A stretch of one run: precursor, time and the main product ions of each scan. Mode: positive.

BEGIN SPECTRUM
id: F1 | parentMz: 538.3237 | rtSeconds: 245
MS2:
  89.054 / 37.5
  102.063 / 12.6
  133.083 / 100.0
  177.112 / 73.1
  239.148 / 19.7
  283.169 / 20.2
  325.197 / 18.5
  337.106 / 39.3
  338.104 / 11.7
  374.103 / 13.1
END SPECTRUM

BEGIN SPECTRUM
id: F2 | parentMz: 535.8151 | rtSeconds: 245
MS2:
  89.056 / 29.5
  133.082 / 100.0
  155.092 / 19.8
  177.108 / 34.5
  221.133 / 24.9
  283.171 / 15.6
  323.142 / 19.6
  325.196 / 20.6
  337.101 / 54.5
  365.133 / 19.3
END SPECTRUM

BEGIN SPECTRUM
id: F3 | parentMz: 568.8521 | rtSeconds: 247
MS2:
  89.055 / 40.4
  133.082 / 100.0
  177.109 / 61.3
  221.135 / 23.6
  283.175 / 22.4
  309.062 / 14.7
  327.073 / 20.7
  337.106 / 12.6
  353.217 / 11.4
  471.176 / 11.8
END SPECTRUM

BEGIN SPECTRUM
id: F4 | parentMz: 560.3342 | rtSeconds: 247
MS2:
  89.056 / 19.4
  124.077 / 17.3
  133.081 / 100.0
  177.108 / 52.3
  221.137 / 22.5
  233.076 / 16.2
  283.175 / 13.6
  337.101 / 48.4
  338.101 / 16.5
  351.175 / 18.3
END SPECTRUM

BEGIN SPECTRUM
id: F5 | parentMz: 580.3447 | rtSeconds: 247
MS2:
  89.055 / 25.6
  133.082 / 100.0
  166.087 / 13.0
  175.091 / 15.4
  177.109 / 63.3
  210.111 / 13.2
  221.135 / 25.8
  267.154 / 15.6
  283.172 / 15.4
  337.103 / 18.5
END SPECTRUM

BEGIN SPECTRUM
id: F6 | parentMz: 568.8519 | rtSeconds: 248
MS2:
  89.054 / 14.3
  133.082 / 100.0
  175.095 / 14.5
  177.108 / 71.3
  210.113 / 12.3
  221.135 / 26.7
  265.162 / 11.8
  471.181 / 18.1
  566.303 / 10.3
  567.303 / 12.4
END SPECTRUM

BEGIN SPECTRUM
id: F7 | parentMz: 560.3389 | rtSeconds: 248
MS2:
  87.042 / 16.3
  89.056 / 22.8
  133.082 / 100.0
  177.109 / 24.0
  188.100 / 16.9
  221.131 / 15.9
  235.094 / 17.9
  337.104 / 63.2
  350.194 / 17.5
  351.176 / 20.0
END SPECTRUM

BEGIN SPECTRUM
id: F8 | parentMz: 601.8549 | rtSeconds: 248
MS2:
  89.055 / 23.8
  133.083 / 100.0
  177.109 / 71.2
  221.135 / 24.2
  265.159 / 11.9
  283.170 / 31.7
  327.203 / 12.0
  365.131 / 32.5
  407.056 / 12.7
  601.851 / 14.9
END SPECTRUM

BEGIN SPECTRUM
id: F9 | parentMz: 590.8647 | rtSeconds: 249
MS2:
  89.055 / 21.9
  133.083 / 100.0
  177.108 / 54.0
  199.122 / 10.2
  221.134 / 17.8
  277.102 / 14.3
  337.101 / 35.7
  338.105 / 9.0
  365.136 / 21.8
  589.311 / 7.4
END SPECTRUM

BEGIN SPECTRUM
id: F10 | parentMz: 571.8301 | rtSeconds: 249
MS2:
  133.081 / 14.3
  149.053 / 4.1
  177.110 / 7.9
  181.046 / 4.5
  221.130 / 5.2
  233.078 / 5.2
  261.107 / 7.4
  337.105 / 14.1
  365.133 / 100.0
  366.134 / 7.3
END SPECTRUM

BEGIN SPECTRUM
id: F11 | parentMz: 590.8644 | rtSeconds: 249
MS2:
  89.056 / 34.4
  131.069 / 14.6
  133.081 / 100.0
  177.108 / 79.1
  221.136 / 29.6
  277.102 / 42.9
  279.156 / 13.2
  337.099 / 42.7
  365.134 / 75.0
  589.314 / 25.1
END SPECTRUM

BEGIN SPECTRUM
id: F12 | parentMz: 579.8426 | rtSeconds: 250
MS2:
  89.054 / 10.8
  133.083 / 29.4
  177.110 / 21.8
  263.087 / 27.2
  267.157 / 10.2
  277.101 / 17.3
  283.177 / 8.3
  337.101 / 100.0
  338.104 / 13.2
  365.128 / 9.8
END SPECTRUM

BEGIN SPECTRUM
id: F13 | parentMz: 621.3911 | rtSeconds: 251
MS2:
  89.055 / 24.0
  133.082 / 97.2
  134.086 / 13.2
  144.072 / 11.9
  177.108 / 69.0
  188.101 / 20.0
  221.135 / 34.8
  277.102 / 100.0
  283.175 / 18.2
  365.135 / 11.8
END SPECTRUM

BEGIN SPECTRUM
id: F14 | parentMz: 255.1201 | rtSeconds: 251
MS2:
  77.034 / 5.8
  96.023 / 3.2
  105.029 / 100.0
  106.032 / 15.6
  121.024 / 8.3
  145.097 / 3.6
  149.055 / 42.6
  150.060 / 10.2
  175.016 / 4.3
  215.035 / 4.0
END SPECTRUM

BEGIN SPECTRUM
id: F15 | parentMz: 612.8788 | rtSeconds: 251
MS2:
  89.056 / 32.2
  131.065 / 15.3
  133.081 / 100.0
  134.087 / 17.8
  177.109 / 77.8
  221.134 / 30.7
  283.171 / 15.4
  365.137 / 18.1
  610.250 / 15.0
  611.327 / 54.7
END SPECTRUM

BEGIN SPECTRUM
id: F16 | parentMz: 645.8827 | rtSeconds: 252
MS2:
  89.054 / 24.8
  133.082 / 100.0
  149.054 / 38.0
  177.108 / 83.8
  221.135 / 50.4
  265.162 / 19.3
  283.172 / 31.0
  635.398 / 18.6
  643.909 / 19.2
  645.885 / 26.4
END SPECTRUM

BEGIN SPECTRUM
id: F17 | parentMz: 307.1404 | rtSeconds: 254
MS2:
  146.993 / 2.7
  155.036 / 10.4
  173.045 / 20.2
  191.055 / 36.3
  192.062 / 2.3
  199.037 / 2.7
  209.066 / 100.0
  210.070 / 9.9
  227.078 / 13.7
  232.081 / 2.2
END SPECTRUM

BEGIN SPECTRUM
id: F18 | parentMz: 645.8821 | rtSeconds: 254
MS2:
  89.055 / 21.1
  133.083 / 100.0
  134.085 / 21.8
  149.058 / 75.1
  177.109 / 91.9
  188.101 / 29.1
  221.134 / 38.1
  283.175 / 24.9
  365.134 / 17.8
  645.885 / 25.2
END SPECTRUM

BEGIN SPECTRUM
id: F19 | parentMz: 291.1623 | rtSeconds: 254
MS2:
  157.069 / 11.2
  175.077 / 18.6
  191.055 / 14.6
  193.088 / 100.0
  194.091 / 36.2
  195.089 / 22.1
  209.065 / 23.4
  231.102 / 17.9
  273.151 / 8.6
  274.153 / 10.4
END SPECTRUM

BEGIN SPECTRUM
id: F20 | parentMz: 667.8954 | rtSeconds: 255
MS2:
  89.055 / 36.9
  133.082 / 100.0
  144.074 / 13.8
  166.086 / 13.3
  175.092 / 19.8
  177.109 / 62.7
  221.137 / 34.0
  283.173 / 30.6
  337.101 / 19.9
  667.897 / 14.0
END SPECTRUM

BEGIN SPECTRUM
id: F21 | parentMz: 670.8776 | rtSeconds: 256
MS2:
  89.055 / 17.8
  133.082 / 59.5
  177.107 / 48.8
  181.047 / 100.0
  182.054 / 13.0
  221.135 / 18.4
  325.086 / 23.2
  331.161 / 17.8
  343.103 / 15.1
  670.876 / 30.2
END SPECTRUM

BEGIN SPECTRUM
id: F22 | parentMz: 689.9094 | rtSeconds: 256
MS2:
  89.055 / 18.2
  133.082 / 100.0
  177.108 / 89.7
  199.120 / 21.7
  221.135 / 39.0
  232.130 / 23.0
  283.177 / 28.2
  679.418 / 32.5
  681.398 / 33.3
  689.905 / 33.1
END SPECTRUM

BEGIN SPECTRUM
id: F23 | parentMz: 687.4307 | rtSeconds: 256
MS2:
  89.056 / 26.1
  133.083 / 79.8
  177.108 / 100.0
  188.100 / 15.7
  221.136 / 42.6
  265.160 / 18.4
  337.106 / 14.3
  569.314 / 12.9
  679.415 / 13.0
  685.879 / 13.1
END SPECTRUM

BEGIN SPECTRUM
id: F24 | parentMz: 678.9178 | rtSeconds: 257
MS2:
  133.083 / 4.1
  177.111 / 2.9
  337.103 / 44.6
  338.109 / 6.0
  365.134 / 100.0
  366.137 / 20.3
  367.140 / 2.9
  676.385 / 2.6
END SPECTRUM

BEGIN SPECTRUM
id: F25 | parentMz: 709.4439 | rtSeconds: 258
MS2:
  89.053 / 7.8
  131.067 / 8.4
  133.081 / 40.7
  175.092 / 10.3
  177.108 / 32.1
  221.137 / 12.1
  337.104 / 8.3
  365.135 / 100.0
  366.138 / 17.9
  399.104 / 11.0
END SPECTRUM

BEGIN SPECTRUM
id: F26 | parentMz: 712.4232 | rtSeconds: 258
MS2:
  89.056 / 39.1
  131.068 / 32.7
  133.081 / 100.0
  177.110 / 46.5
  188.098 / 29.7
  265.162 / 26.1
  337.106 / 22.3
  399.099 / 33.4
  703.415 / 29.5
  712.421 / 26.8
END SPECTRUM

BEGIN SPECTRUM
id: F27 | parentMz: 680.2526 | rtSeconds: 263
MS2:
  335.180 / 5.3
  337.101 / 43.0
  338.107 / 10.1
  365.134 / 100.0
  365.191 / 3.3
  366.139 / 18.8
  367.142 / 2.8
  367.209 / 2.3
END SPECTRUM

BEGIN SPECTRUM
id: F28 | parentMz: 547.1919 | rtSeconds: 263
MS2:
  133.081 / 2.9
  233.075 / 12.6
  234.075 / 2.2
  335.181 / 6.7
  336.187 / 2.2
  337.102 / 100.0
  337.198 / 2.1
  338.107 / 18.4
  339.105 / 3.5
END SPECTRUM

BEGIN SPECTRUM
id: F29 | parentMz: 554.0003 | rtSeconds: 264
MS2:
  89.055 / 18.5
  133.081 / 100.0
  166.088 / 12.2
  177.110 / 49.0
  210.114 / 15.5
  221.136 / 12.2
  283.173 / 20.6
  337.116 / 22.9
  365.132 / 17.2
  551.292 / 14.1
END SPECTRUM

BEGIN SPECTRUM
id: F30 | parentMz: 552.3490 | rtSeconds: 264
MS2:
  89.056 / 33.3
  133.082 / 100.0
  144.071 / 23.1
  177.109 / 41.8
  283.172 / 29.8
  284.175 / 14.1
  317.117 / 15.0
  337.098 / 47.4
  338.103 / 40.9
  339.101 / 13.7
END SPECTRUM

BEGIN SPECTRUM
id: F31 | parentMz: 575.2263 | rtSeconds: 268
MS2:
  133.080 / 3.5
  233.075 / 5.6
  261.108 / 12.6
  262.111 / 2.4
  335.182 / 4.8
  337.102 / 26.8
  338.100 / 8.1
  363.187 / 3.0
  365.135 / 100.0
  366.138 / 20.7
END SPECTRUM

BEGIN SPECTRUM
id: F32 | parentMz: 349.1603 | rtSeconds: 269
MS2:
  105.027 / 53.9
  106.063 / 43.0
  112.989 / 34.5
  133.097 / 55.6
  149.093 / 75.8
  153.095 / 39.3
  161.094 / 36.2
  239.160 / 38.6
  293.131 / 34.8
  349.161 / 100.0
END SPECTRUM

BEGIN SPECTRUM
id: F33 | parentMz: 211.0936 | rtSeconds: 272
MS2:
  77.034 / 16.2
  78.035 / 5.0
  105.030 / 100.0
  105.063 / 3.9
  106.032 / 7.0
  106.050 / 5.4
  125.009 / 3.6
  137.042 / 3.6
  149.055 / 22.1
  155.036 / 4.0
END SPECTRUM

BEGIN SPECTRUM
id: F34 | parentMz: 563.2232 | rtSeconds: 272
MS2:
  215.020 / 5.9
  217.074 / 11.6
  247.098 / 9.5
  249.107 / 6.4
  252.055 / 4.7
  265.090 / 5.3
  337.102 / 100.0
  338.104 / 25.0
  351.209 / 6.8
  365.139 / 6.3
END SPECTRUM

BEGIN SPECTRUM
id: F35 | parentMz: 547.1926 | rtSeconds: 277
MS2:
  233.075 / 11.9
  234.079 / 2.0
  251.161 / 2.6
  335.178 / 2.5
  337.102 / 100.0
  338.105 / 19.8
  339.106 / 2.4
END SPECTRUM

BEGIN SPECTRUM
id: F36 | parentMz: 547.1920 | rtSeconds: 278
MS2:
  233.074 / 12.9
  335.187 / 2.7
  337.102 / 100.0
  338.104 / 14.7
END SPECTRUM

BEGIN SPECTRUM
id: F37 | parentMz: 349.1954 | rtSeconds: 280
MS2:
  163.109 / 9.5
  178.998 / 9.9
  200.076 / 9.5
  201.085 / 11.0
  209.068 / 11.6
  215.024 / 13.5
  254.037 / 10.7
  267.049 / 14.8
  347.173 / 18.8
  349.198 / 100.0
END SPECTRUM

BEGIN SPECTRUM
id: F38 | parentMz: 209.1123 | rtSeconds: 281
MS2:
  80.043 / 5.2
  104.926 / 4.9
  105.028 / 100.0
  105.065 / 13.7
  112.986 / 4.8
  133.027 / 6.9
  133.100 / 7.4
  134.057 / 5.6
  147.176 / 4.9
  149.059 / 22.0
END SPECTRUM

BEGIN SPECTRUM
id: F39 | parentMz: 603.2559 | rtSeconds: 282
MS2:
  261.106 / 15.5
  365.134 / 100.0
  366.137 / 19.4
  367.140 / 2.2
END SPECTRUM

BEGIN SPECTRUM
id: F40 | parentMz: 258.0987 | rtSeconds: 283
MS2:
  105.029 / 100.0
  106.032 / 30.0
  107.080 / 3.2
  160.988 / 9.3
  163.071 / 48.8
  164.073 / 7.3
  165.083 / 3.2
  171.015 / 3.2
  178.998 / 6.5
  215.019 / 21.5
END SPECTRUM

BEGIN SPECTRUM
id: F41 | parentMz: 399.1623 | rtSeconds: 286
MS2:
  105.029 / 34.5
  149.056 / 100.0
  150.057 / 10.2
  175.105 / 7.5
  197.007 / 9.5
  200.999 / 8.3
  208.937 / 8.6
  215.022 / 27.8
  233.096 / 8.7
  295.084 / 8.0
END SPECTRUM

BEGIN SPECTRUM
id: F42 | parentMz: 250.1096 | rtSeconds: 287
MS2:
  105.029 / 83.5
  135.047 / 26.5
  181.032 / 27.0
  199.041 / 100.0
  200.044 / 19.2
  201.040 / 19.0
  221.063 / 38.5
  239.072 / 85.8
  240.076 / 24.6
  241.076 / 22.1
END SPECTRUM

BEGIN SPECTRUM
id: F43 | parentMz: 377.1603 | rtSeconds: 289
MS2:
  105.029 / 23.3
  163.072 / 5.7
  178.999 / 5.1
  197.009 / 9.2
  215.020 / 22.6
  249.097 / 6.8
  258.098 / 100.0
  295.084 / 18.6
  313.094 / 24.7
  314.096 / 5.5
END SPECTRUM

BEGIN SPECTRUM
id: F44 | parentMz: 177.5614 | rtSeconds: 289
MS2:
  77.034 / 9.2
  91.052 / 8.7
  94.064 / 7.8
  105.029 / 100.0
  106.030 / 14.3
  109.059 / 8.9
  121.080 / 7.4
  133.012 / 27.5
  149.011 / 10.8
  151.024 / 13.7
END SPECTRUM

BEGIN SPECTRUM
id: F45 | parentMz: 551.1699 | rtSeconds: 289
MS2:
  89.054 / 31.5
  133.081 / 87.4
  197.012 / 33.4
  215.020 / 75.5
  261.105 / 54.5
  295.085 / 100.0
  313.093 / 71.9
  331.058 / 75.1
  333.059 / 42.5
  337.105 / 33.0
END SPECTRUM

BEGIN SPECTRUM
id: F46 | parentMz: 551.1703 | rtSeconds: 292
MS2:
  197.008 / 41.2
  215.019 / 89.0
  255.052 / 15.8
  277.071 / 23.8
  295.082 / 98.7
  313.049 / 24.1
  313.092 / 100.0
  331.058 / 72.9
  332.060 / 16.4
  333.057 / 32.5
END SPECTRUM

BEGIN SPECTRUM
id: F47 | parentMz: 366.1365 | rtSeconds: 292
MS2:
  105.029 / 62.0
  163.071 / 23.4
  181.031 / 26.1
  199.042 / 72.3
  203.051 / 21.2
  221.062 / 40.9
  237.058 / 21.4
  239.075 / 100.0
  279.105 / 78.6
  297.117 / 20.6
END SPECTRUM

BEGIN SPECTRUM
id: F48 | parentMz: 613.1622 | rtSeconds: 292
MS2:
  89.054 / 8.2
  133.081 / 31.8
  177.108 / 11.1
  261.104 / 8.3
  271.012 / 13.4
  295.085 / 9.5
  313.094 / 15.6
  375.042 / 49.9
  393.049 / 100.0
  394.057 / 10.4
END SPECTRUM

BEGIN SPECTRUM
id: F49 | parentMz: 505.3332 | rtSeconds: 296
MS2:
  149.056 / 2.0
  215.019 / 7.1
  261.106 / 9.7
  262.109 / 4.0
  265.143 / 2.8
  267.153 / 32.4
  268.157 / 3.5
  353.209 / 2.8
  503.296 / 2.2
  505.333 / 100.0
END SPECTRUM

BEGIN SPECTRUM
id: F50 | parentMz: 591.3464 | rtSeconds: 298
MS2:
  89.055 / 10.1
  259.092 / 19.9
  261.108 / 79.2
  262.110 / 19.0
  335.203 / 13.2
  337.101 / 10.5
  353.227 / 100.0
  354.232 / 23.2
  371.223 / 21.0
  463.206 / 9.8
END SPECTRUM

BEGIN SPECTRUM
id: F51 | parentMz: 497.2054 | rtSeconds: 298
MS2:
  117.065 / 2.3
  259.091 / 60.4
  260.094 / 10.4
  261.107 / 100.0
  262.111 / 10.1
  317.132 / 2.0
  377.155 / 4.2
  437.179 / 6.1
END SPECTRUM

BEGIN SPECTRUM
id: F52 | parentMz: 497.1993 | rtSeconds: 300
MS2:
  117.066 / 3.8
  133.098 / 4.4
  259.090 / 25.0
  260.096 / 3.6
  261.107 / 100.0
  262.109 / 10.6
  317.139 / 5.3
  377.155 / 5.9
  437.176 / 8.0
  497.197 / 7.3
END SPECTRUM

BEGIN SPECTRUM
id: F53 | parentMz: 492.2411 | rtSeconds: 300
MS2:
  117.066 / 100.0
  129.065 / 23.0
  131.080 / 44.9
  133.097 / 36.7
  145.098 / 19.5
  157.096 / 26.9
  175.108 / 72.2
  235.131 / 24.5
  259.091 / 17.3
  261.104 / 48.2
END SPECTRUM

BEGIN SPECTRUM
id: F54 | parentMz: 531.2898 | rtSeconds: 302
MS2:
  123.038 / 6.9
  147.116 / 6.1
  177.087 / 8.9
  235.132 / 6.1
  261.107 / 100.0
  262.116 / 11.5
  275.092 / 11.7
  291.147 / 5.6
  293.167 / 17.2
  529.200 / 4.4
END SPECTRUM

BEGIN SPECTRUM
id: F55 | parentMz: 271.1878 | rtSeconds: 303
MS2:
  77.034 / 9.0
  87.040 / 12.1
  105.029 / 100.0
  142.076 / 7.6
  149.055 / 39.9
  153.062 / 7.2
  155.103 / 6.9
  197.009 / 6.9
  199.102 / 9.2
  211.863 / 6.5
END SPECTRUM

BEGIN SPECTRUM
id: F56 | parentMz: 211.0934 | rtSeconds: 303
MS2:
  77.031 / 8.1
  105.030 / 100.0
  106.034 / 13.3
  128.982 / 6.5
  130.996 / 6.8
  135.074 / 8.1
  136.927 / 6.1
  141.066 / 13.0
  147.048 / 7.9
  149.058 / 20.5
END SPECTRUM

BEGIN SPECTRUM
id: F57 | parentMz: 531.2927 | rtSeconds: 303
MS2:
  205.158 / 9.2
  213.161 / 9.3
  235.128 / 8.6
  259.093 / 17.5
  261.107 / 100.0
  262.111 / 34.4
  291.126 / 11.0
  337.100 / 9.0
  375.180 / 9.5
  421.238 / 8.6
END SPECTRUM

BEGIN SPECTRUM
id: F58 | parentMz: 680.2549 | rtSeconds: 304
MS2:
  337.103 / 40.3
  338.106 / 11.4
  365.134 / 100.0
  366.137 / 18.6
  367.139 / 3.1
END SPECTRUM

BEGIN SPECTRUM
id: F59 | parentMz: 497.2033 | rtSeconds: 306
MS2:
  175.109 / 4.9
  259.091 / 100.0
  260.095 / 14.1
  261.106 / 69.4
  262.110 / 7.2
  317.133 / 2.1
  377.155 / 3.3
  437.177 / 6.5
  497.197 / 7.7
END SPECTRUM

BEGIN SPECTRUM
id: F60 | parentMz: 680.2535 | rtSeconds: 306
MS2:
  337.103 / 47.9
  338.108 / 9.7
  365.133 / 100.0
  366.137 / 22.4
  367.142 / 4.0
END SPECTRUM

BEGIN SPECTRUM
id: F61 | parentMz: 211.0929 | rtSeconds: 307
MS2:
  77.033 / 11.9
  105.029 / 100.0
  105.061 / 6.8
  106.031 / 12.7
  111.077 / 5.0
  127.052 / 4.3
  130.073 / 4.5
  149.058 / 9.6
  151.057 / 4.3
  178.050 / 4.8
END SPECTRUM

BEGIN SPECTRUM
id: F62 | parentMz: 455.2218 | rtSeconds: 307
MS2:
  143.103 / 12.8
  171.095 / 14.9
  211.089 / 23.9
  229.092 / 13.3
  230.092 / 15.2
  247.098 / 30.8
  255.103 / 16.6
  267.118 / 43.8
  285.111 / 14.8
  455.219 / 100.0
END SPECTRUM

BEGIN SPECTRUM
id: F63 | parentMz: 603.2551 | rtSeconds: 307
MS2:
  105.029 / 2.2
  145.101 / 3.2
  259.089 / 9.4
  261.106 / 38.5
  262.110 / 3.1
  337.102 / 2.9
  365.132 / 100.0
  366.136 / 28.5
  367.138 / 4.4
  422.186 / 3.0
END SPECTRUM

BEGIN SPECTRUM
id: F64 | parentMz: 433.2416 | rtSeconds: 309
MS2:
  97.096 / 80.9
  105.029 / 58.3
  125.095 / 95.6
  153.087 / 88.7
  171.098 / 87.7
  189.109 / 77.5
  227.125 / 93.2
  245.137 / 89.1
  295.087 / 54.2
  433.246 / 100.0
END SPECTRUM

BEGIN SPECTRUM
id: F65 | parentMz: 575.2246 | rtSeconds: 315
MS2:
  159.113 / 2.8
  201.124 / 4.2
  261.106 / 43.2
  262.110 / 5.7
  263.115 / 2.5
  337.102 / 100.0
  338.105 / 20.0
  365.132 / 24.6
  366.138 / 6.0
END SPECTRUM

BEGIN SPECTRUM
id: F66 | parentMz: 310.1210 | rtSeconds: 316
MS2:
  82.984 / 5.8
  86.986 / 21.5
  95.046 / 8.4
  100.015 / 17.0
  116.012 / 100.0
  118.026 / 31.3
  138.027 / 6.5
  166.952 / 88.2
  184.965 / 6.0
  205.118 / 5.7
END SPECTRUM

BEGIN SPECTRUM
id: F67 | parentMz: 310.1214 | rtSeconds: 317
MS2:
  86.986 / 7.0
  91.051 / 6.6
  100.018 / 24.3
  105.028 / 8.0
  116.012 / 100.0
  117.016 / 8.4
  118.029 / 12.0
  119.088 / 6.7
  163.029 / 7.9
  166.953 / 54.7
END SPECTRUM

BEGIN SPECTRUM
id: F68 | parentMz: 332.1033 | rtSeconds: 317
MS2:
  105.029 / 77.6
  106.031 / 2.6
  140.009 / 3.6
  149.055 / 100.0
  150.060 / 15.9
  209.053 / 2.1
  215.021 / 2.8
END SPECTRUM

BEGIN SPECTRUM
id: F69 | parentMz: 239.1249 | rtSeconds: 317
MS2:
  78.036 / 3.8
  105.028 / 100.0
  105.064 / 6.6
  106.036 / 10.6
  110.972 / 3.4
  158.984 / 4.2
  159.024 / 3.2
  163.075 / 12.0
  221.131 / 4.3
  227.055 / 3.7
END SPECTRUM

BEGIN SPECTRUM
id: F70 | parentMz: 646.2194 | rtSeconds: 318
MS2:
  140.010 / 21.4
  149.056 / 76.3
  177.026 / 17.0
  332.102 / 100.0
  333.114 / 20.8
  335.186 / 14.3
  337.102 / 53.0
  338.104 / 17.0
  365.138 / 13.4
  469.115 / 16.9
END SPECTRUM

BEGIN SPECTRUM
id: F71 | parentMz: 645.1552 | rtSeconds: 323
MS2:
  149.056 / 100.0
  315.119 / 12.5
  337.099 / 20.2
  349.197 / 10.2
  365.139 / 11.2
  411.098 / 15.1
  433.118 / 10.9
  434.100 / 10.6
  469.125 / 17.7
  645.152 / 22.4
END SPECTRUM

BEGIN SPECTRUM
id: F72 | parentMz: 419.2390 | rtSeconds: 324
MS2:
  149.017 / 21.9
  149.056 / 44.0
  155.107 / 7.8
  177.051 / 16.0
  178.998 / 11.0
  251.103 / 8.4
  261.105 / 8.7
  265.140 / 10.6
  361.226 / 8.7
  419.235 / 100.0
END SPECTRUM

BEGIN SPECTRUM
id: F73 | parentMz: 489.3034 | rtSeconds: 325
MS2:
  125.095 / 14.7
  133.100 / 9.0
  163.108 / 9.6
  181.099 / 8.4
  227.129 / 25.0
  233.082 / 17.0
  261.109 / 28.0
  277.176 / 52.4
  387.149 / 10.4
  489.303 / 100.0
END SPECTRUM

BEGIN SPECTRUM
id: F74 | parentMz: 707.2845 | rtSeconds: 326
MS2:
  81.029 / 5.1
  163.070 / 5.5
  287.132 / 4.8
  297.313 / 4.9
  335.216 / 4.9
  337.101 / 16.1
  355.258 / 4.6
  365.136 / 100.0
  366.137 / 26.5
  588.702 / 4.5
END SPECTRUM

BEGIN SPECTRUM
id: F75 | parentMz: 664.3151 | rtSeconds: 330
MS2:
  149.058 / 7.2
  165.051 / 3.9
  169.097 / 6.1
  227.139 / 16.0
  228.145 / 4.8
  287.161 / 5.7
  337.102 / 54.9
  338.106 / 5.3
  353.097 / 100.0
  354.099 / 12.2
END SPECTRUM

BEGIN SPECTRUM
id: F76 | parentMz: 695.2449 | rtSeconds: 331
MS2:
  337.102 / 6.5
  353.097 / 100.0
  354.100 / 17.9
  355.104 / 4.5
  365.134 / 88.2
  366.137 / 15.9
  367.139 / 2.7
END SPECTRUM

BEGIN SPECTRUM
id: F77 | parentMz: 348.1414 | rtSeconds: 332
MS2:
  105.029 / 24.2
  111.038 / 4.2
  121.024 / 100.0
  122.029 / 5.1
  149.055 / 51.5
  165.021 / 2.5
  165.052 / 62.1
  166.056 / 7.0
  195.046 / 2.6
  301.060 / 2.2
END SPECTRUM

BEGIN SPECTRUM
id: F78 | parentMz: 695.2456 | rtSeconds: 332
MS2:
  133.084 / 2.0
  337.104 / 5.5
  337.196 / 2.1
  353.095 / 87.4
  354.100 / 16.8
  355.113 / 2.7
  365.134 / 100.0
  366.137 / 18.5
END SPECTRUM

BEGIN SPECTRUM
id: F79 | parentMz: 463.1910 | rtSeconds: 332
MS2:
  109.097 / 3.6
  121.023 / 3.3
  149.055 / 3.8
  227.122 / 4.1
  235.110 / 3.3
  242.035 / 4.6
  261.111 / 4.1
  342.242 / 3.3
  347.103 / 10.7
  463.194 / 100.0
END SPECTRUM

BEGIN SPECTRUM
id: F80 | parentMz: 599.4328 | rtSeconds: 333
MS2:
  133.079 / 6.0
  149.057 / 5.1
  227.139 / 7.4
  233.067 / 7.5
  239.126 / 5.3
  261.107 / 24.2
  337.102 / 11.8
  338.109 / 5.9
  365.133 / 100.0
  386.120 / 7.1
END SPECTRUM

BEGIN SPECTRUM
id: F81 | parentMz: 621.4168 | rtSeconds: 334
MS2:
  243.135 / 5.5
  255.151 / 5.5
  259.149 / 5.3
  307.182 / 8.0
  337.098 / 15.8
  353.093 / 26.9
  354.105 / 9.7
  381.166 / 6.6
  619.369 / 5.2
  621.417 / 100.0
END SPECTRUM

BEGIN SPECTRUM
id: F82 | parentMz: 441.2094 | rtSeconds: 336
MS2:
  105.029 / 28.8
  149.056 / 60.1
  149.099 / 12.1
  151.112 / 12.7
  159.110 / 14.7
  208.089 / 13.9
  233.074 / 100.0
  261.117 / 14.0
  299.111 / 10.4
  323.085 / 14.4
END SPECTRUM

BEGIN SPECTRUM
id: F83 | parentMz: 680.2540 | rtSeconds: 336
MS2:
  149.057 / 2.7
  165.052 / 3.1
  335.212 / 5.3
  337.103 / 13.8
  338.102 / 3.9
  353.097 / 100.0
  354.102 / 9.8
  365.133 / 34.2
  366.136 / 8.5
END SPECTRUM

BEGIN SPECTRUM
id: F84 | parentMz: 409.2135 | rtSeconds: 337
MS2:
  164.107 / 3.8
  172.036 / 44.9
  173.039 / 4.0
  190.047 / 100.0
  191.050 / 10.5
  335.136 / 21.0
  336.143 / 4.7
  353.148 / 6.7
END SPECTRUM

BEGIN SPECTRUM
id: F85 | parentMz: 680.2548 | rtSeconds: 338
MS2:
  149.059 / 4.0
  165.053 / 5.0
  337.103 / 51.8
  338.108 / 6.7
  353.097 / 100.0
  354.099 / 7.8
  365.134 / 76.8
  366.137 / 19.4
  367.129 / 6.1
  431.194 / 7.9
END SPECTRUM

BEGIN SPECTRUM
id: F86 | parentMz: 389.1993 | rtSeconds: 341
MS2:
  154.000 / 100.0
  163.002 / 31.3
  182.031 / 73.3
  219.053 / 65.6
  237.062 / 81.2
  283.069 / 40.5
  306.997 / 53.4
  321.121 / 65.0
  345.045 / 30.8
  363.057 / 49.6
END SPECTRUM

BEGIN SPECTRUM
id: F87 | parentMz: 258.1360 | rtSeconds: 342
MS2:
  105.030 / 100.0
  128.998 / 13.0
  131.016 / 16.4
  139.020 / 18.4
  147.005 / 14.2
  149.030 / 11.1
  163.069 / 14.8
  175.081 / 9.9
  221.082 / 10.5
  229.078 / 10.7
END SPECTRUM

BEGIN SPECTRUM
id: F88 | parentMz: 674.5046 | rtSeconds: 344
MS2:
  89.050 / 13.2
  133.082 / 11.7
  149.056 / 24.7
  163.072 / 30.2
  169.096 / 17.4
  175.114 / 12.9
  254.157 / 20.6
  337.102 / 31.2
  359.135 / 16.6
  365.134 / 100.0
END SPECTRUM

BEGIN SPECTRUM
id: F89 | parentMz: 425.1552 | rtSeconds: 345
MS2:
  105.033 / 9.7
  139.003 / 8.7
  152.994 / 15.0
  175.108 / 8.7
  180.991 / 12.0
  202.108 / 9.4
  207.091 / 8.9
  229.074 / 9.9
  269.134 / 11.3
  425.154 / 100.0
END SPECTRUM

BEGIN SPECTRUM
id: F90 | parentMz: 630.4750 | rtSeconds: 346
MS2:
  133.083 / 21.8
  175.110 / 18.0
  177.108 / 18.2
  197.039 / 16.6
  261.112 / 15.7
  337.102 / 22.9
  365.133 / 30.9
  453.125 / 100.0
  454.127 / 27.4
  611.147 / 30.4
END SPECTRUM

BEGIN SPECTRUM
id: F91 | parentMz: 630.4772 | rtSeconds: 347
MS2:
  197.036 / 4.7
  337.103 / 8.2
  431.124 / 8.6
  435.114 / 32.3
  436.115 / 7.9
  453.122 / 100.0
  454.127 / 30.7
  611.146 / 13.9
  612.147 / 6.3
  613.152 / 5.9
END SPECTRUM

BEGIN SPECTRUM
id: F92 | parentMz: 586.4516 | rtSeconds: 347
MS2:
  133.079 / 15.8
  213.109 / 6.9
  227.124 / 10.6
  261.107 / 14.6
  269.138 / 11.1
  337.103 / 100.0
  338.106 / 36.3
  413.211 / 7.9
  551.407 / 7.0
  584.321 / 7.6
END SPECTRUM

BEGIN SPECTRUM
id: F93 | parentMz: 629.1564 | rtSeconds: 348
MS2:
  197.039 / 5.9
  431.122 / 6.8
  435.113 / 17.3
  436.119 / 2.7
  453.124 / 100.0
  454.129 / 24.2
  455.128 / 3.7
  611.145 / 5.4
  612.148 / 2.3
  629.157 / 26.6
END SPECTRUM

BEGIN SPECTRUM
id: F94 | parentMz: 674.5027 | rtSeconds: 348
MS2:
  117.086 / 100.0
  133.083 / 20.6
  149.056 / 35.0
  163.073 / 96.4
  175.129 / 85.0
  177.108 / 29.0
  233.171 / 57.0
  337.104 / 32.5
  359.141 / 27.7
  365.138 / 83.7
END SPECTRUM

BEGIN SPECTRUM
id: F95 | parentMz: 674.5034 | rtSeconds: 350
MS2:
  117.087 / 50.1
  133.082 / 38.6
  149.058 / 38.6
  163.073 / 51.6
  177.108 / 25.3
  233.176 / 25.0
  335.084 / 19.7
  337.100 / 20.0
  359.149 / 13.8
  365.135 / 100.0
END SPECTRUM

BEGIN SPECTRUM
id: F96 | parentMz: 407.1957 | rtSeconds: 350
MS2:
  135.078 / 3.9
  162.087 / 10.2
  172.037 / 54.8
  173.041 / 8.3
  190.046 / 100.0
  191.052 / 13.7
  333.122 / 22.3
  351.125 / 4.4
  405.225 / 5.4
  405.262 / 6.2
END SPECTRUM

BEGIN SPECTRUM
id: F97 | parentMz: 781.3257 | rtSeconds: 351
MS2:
  121.061 / 9.6
  184.071 / 11.1
  193.118 / 6.2
  279.180 / 7.8
  339.189 / 8.3
  601.252 / 6.0
  661.288 / 8.8
  721.312 / 34.8
  722.307 / 11.4
  781.324 / 100.0
END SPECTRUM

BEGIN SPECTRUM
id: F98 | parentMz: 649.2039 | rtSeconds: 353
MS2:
  149.055 / 5.1
  335.086 / 10.1
  336.091 / 2.4
  337.102 / 100.0
  338.105 / 15.9
END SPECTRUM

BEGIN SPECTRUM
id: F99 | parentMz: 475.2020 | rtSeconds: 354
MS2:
  105.030 / 22.6
  149.056 / 100.0
  161.037 / 23.4
  163.073 / 22.3
  233.077 / 21.9
  257.098 / 25.2
  261.111 / 24.5
  355.165 / 32.9
  356.164 / 18.2
  475.208 / 29.9
END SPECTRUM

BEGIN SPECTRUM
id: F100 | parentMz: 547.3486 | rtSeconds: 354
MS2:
  189.108 / 6.9
  227.124 / 3.3
  233.074 / 14.7
  261.109 / 4.4
  307.092 / 6.5
  337.102 / 100.0
  338.104 / 20.7
  387.229 / 5.4
  388.241 / 4.0
  545.352 / 9.2
END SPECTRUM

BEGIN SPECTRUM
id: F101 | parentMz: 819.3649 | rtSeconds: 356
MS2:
  117.066 / 24.4
  193.108 / 20.3
  221.133 / 26.7
  237.158 / 23.6
  261.162 / 28.6
  279.170 / 86.7
  295.152 / 22.1
  339.193 / 100.0
  340.195 / 46.6
  399.213 / 39.2
END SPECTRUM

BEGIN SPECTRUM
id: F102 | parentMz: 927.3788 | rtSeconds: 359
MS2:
  177.054 / 7.6
  233.077 / 9.9
  273.139 / 7.5
  567.287 / 7.9
  750.299 / 7.9
  867.372 / 12.9
  868.373 / 15.0
  923.011 / 24.3
  924.020 / 10.1
  927.383 / 100.0
END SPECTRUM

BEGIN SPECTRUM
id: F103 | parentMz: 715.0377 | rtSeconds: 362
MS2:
  149.022 / 14.2
  216.995 / 100.0
  218.000 / 19.2
  218.999 / 4.4
  365.014 / 9.0
  365.051 / 18.7
  366.054 / 10.7
  369.009 / 89.6
  370.011 / 19.7
  713.131 / 4.4
END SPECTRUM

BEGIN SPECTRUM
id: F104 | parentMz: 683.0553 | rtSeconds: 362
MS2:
  149.024 / 4.1
  216.995 / 36.2
  335.140 / 7.1
  337.026 / 100.0
  337.155 / 5.1
  338.029 / 27.0
  365.015 / 6.3
  365.051 / 17.8
  366.052 / 11.4
  369.006 / 26.0
END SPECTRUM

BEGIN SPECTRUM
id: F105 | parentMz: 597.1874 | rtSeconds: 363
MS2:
  149.019 / 15.3
  163.034 / 13.8
  216.995 / 15.7
  227.073 / 19.3
  337.020 / 13.8
  369.009 / 20.6
  388.153 / 13.3
  409.124 / 32.5
  595.206 / 23.4
  597.188 / 100.0
END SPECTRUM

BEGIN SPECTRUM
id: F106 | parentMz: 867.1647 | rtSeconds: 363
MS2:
  109.033 / 3.4
  131.053 / 2.9
  177.074 / 4.0
  265.088 / 2.9
  306.125 / 3.2
  426.137 / 3.6
  747.135 / 2.8
  807.154 / 13.7
  808.150 / 3.8
  867.165 / 100.0
END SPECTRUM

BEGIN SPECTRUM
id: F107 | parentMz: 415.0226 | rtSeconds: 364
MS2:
  91.008 / 10.0
  104.010 / 2.2
  107.033 / 12.1
  119.028 / 100.0
  119.060 / 3.2
  120.029 / 13.6
  135.014 / 9.6
  148.988 / 2.6
  232.925 / 2.7
  399.080 / 2.4
END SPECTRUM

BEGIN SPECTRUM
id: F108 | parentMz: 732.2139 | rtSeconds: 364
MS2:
  117.036 / 97.9
  175.050 / 71.5
  233.066 / 69.0
  316.141 / 50.9
  317.143 / 20.2
  364.953 / 23.3
  389.014 / 100.0
  390.021 / 43.7
  436.992 / 21.4
  732.214 / 42.3
END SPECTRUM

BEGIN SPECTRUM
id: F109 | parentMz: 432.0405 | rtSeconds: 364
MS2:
  91.010 / 8.0
  107.033 / 24.0
  108.038 / 6.9
  119.028 / 100.0
  120.031 / 9.3
  135.016 / 60.0
  136.018 / 4.7
  145.033 / 4.2
  148.988 / 7.7
  221.013 / 4.6
END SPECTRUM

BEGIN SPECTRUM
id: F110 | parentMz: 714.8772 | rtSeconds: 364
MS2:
  117.036 / 25.5
  148.989 / 28.9
  216.947 / 100.0
  336.952 / 18.4
  364.967 / 39.8
  365.971 / 28.9
  368.928 / 63.2
  369.921 / 16.7
  474.992 / 19.8
  712.976 / 27.6
END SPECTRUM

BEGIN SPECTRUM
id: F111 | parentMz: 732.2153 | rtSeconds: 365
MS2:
  117.034 / 85.3
  175.050 / 100.0
  233.070 / 37.1
  316.138 / 38.6
  349.103 / 22.4
  364.933 / 20.6
  389.013 / 82.8
  390.020 / 20.2
  407.122 / 20.4
  732.219 / 36.3
END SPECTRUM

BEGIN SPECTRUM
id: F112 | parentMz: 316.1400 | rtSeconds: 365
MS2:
  104.982 / 100.0
  105.019 / 4.3
  105.986 / 11.5
  109.050 / 4.3
  129.009 / 4.6
  135.014 / 3.3
  148.988 / 93.3
  149.993 / 9.4
  159.045 / 3.9
  279.007 / 3.3
END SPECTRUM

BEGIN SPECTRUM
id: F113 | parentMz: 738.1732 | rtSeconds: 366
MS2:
  216.950 / 8.3
  336.954 / 7.4
  338.084 / 5.9
  364.964 / 5.8
  391.016 / 4.9
  394.976 / 8.8
  399.021 / 4.2
  437.030 / 4.3
  734.989 / 7.5
  738.172 / 100.0
END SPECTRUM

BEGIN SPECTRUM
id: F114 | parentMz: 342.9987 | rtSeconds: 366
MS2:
  104.982 / 100.0
  136.857 / 10.7
  148.991 / 10.2
  162.998 / 41.8
  172.859 / 6.4
  174.891 / 9.1
  190.865 / 22.0
  208.867 / 17.3
  210.076 / 7.6
  259.037 / 6.5
END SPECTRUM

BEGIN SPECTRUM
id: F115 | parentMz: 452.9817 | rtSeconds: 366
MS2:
  107.036 / 12.9
  109.050 / 8.7
  122.920 / 8.9
  189.076 / 8.2
  203.060 / 7.4
  204.041 / 8.2
  232.979 / 8.7
  233.972 / 14.4
  451.064 / 13.6
  452.983 / 100.0
END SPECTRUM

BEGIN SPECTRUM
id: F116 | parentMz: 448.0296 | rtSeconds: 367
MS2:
  104.982 / 14.5
  144.995 / 38.6
  148.987 / 24.5
  149.991 / 10.0
  189.002 / 10.9
  221.015 / 58.4
  239.018 / 30.3
  257.020 / 23.9
  265.022 / 100.0
  266.026 / 17.0
END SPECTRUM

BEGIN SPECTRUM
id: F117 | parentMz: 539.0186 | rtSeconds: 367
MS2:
  105.019 / 15.1
  119.027 / 17.7
  133.031 / 9.3
  149.025 / 14.8
  163.038 / 9.3
  186.966 / 100.0
  223.067 / 10.5
  244.987 / 9.5
  260.983 / 9.4
  261.061 / 9.4
END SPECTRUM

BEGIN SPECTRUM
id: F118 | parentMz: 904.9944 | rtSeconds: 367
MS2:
  305.046 / 11.3
  337.076 / 14.2
  365.042 / 20.0
  425.035 / 39.2
  485.032 / 12.1
  546.027 / 12.3
  560.991 / 11.6
  640.993 / 100.0
  641.990 / 12.6
  665.019 / 11.1
END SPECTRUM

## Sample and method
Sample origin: Homo sapiens
Instrument: maXis
Study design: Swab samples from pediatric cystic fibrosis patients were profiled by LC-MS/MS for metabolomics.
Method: maXis LC-MS/MS
Clinical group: pediatric cystic fibrosis
Data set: Pediatric CF samples
Tags: Cystic fibrosis, pediatric
